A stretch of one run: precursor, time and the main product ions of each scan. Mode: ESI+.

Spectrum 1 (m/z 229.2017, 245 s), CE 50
70.0650	100

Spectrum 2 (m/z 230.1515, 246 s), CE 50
70.0650	100
71.0683	52

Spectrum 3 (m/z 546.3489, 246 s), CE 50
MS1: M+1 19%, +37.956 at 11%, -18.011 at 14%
69.6798	21
70.0648	42
76.2851	19
134.4289	24
182.4895	21
197.2243	21
228.4230	100
376.7000	19

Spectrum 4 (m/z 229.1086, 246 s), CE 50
70.0650	100

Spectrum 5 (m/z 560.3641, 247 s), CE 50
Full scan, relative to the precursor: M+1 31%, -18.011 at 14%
67.8655	12
70.0648	69
145.7938	12
228.4166	100
229.1537	23
349.4425	13

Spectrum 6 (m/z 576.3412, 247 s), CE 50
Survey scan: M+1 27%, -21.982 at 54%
69.8130	9
70.0651	19
88.7957	8
228.4073	100
228.4388	28
237.4911	7
400.6206	8
483.6142	7

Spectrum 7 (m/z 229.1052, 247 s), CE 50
70.0650	100

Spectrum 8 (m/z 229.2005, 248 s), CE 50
70.0650	100

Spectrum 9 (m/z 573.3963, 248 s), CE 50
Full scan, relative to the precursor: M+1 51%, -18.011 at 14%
65.0197	48
155.0945	50
225.1598	100
242.1870	87

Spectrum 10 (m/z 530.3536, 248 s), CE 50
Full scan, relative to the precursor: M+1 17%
71.9395	100
97.9272	94
313.8106	90
371.6712	92

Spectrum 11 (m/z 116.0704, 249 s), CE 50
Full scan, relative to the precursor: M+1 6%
70.0650	100
116.0705	20

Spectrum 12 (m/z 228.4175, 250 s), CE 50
70.0650	100

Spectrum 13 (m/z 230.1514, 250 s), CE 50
70.0650	100
71.0683	51

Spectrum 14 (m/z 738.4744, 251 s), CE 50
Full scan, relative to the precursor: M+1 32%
155.6682	18
213.1240	31
228.4016	100
228.4337	88
428.4052	15
461.2047	17

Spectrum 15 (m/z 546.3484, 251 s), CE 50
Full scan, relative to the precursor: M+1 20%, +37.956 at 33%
58.6279	38
61.4476	36
70.0648	62
79.1690	37
93.4178	33
151.0229	37
153.4170	45
228.4306	100
410.2224	36

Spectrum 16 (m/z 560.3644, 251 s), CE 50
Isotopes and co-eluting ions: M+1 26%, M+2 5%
61.0296	6
70.0650	76
117.2461	7
228.4174	100
229.1553	15

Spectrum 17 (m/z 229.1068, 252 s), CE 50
70.0650	100

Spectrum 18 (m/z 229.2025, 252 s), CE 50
70.0650	100

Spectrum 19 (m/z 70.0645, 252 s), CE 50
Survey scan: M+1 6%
41.0385	1
43.0542	1
68.0492	1
70.0650	100

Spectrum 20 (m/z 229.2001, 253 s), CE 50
70.0650	100

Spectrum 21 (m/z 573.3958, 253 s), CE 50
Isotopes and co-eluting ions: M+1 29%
70.0653	35
86.0965	30
119.0911	30
162.9337	30
225.1610	100
242.1864	76

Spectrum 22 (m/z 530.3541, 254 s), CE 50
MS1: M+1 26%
67.6384	26
70.0651	68
72.2572	27
74.1416	29
80.7900	26
228.3990	55
228.4299	100
293.1794	29
481.0929	33

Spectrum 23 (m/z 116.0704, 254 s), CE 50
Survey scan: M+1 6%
70.0650	100
116.0705	20

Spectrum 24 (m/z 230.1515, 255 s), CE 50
70.0650	100
71.0683	54

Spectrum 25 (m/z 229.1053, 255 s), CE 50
70.0650	100

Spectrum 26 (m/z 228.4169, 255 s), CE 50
70.0650	100

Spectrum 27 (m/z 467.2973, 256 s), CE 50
64.8368	19
89.3103	17
153.1140	19
153.3228	16
170.4216	18
179.9121	15
228.3783	25
228.4224	100
228.4734	19
278.6042	17

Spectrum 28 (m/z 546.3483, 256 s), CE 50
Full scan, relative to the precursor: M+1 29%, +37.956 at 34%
70.0652	100
74.0714	72
87.8638	48
310.3258	52
321.6754	56

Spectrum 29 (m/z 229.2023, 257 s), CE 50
70.0650	100

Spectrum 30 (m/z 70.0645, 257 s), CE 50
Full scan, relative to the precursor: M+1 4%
41.0384	1
43.0541	1
68.0495	1
70.0650	100

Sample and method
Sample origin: Escherichia coli
Mass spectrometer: Thermo Orbitrap Exploris 240
Run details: dose: 4x MIC; strain: clinical isolate; time: 0 h; material: culture supernatant
Project: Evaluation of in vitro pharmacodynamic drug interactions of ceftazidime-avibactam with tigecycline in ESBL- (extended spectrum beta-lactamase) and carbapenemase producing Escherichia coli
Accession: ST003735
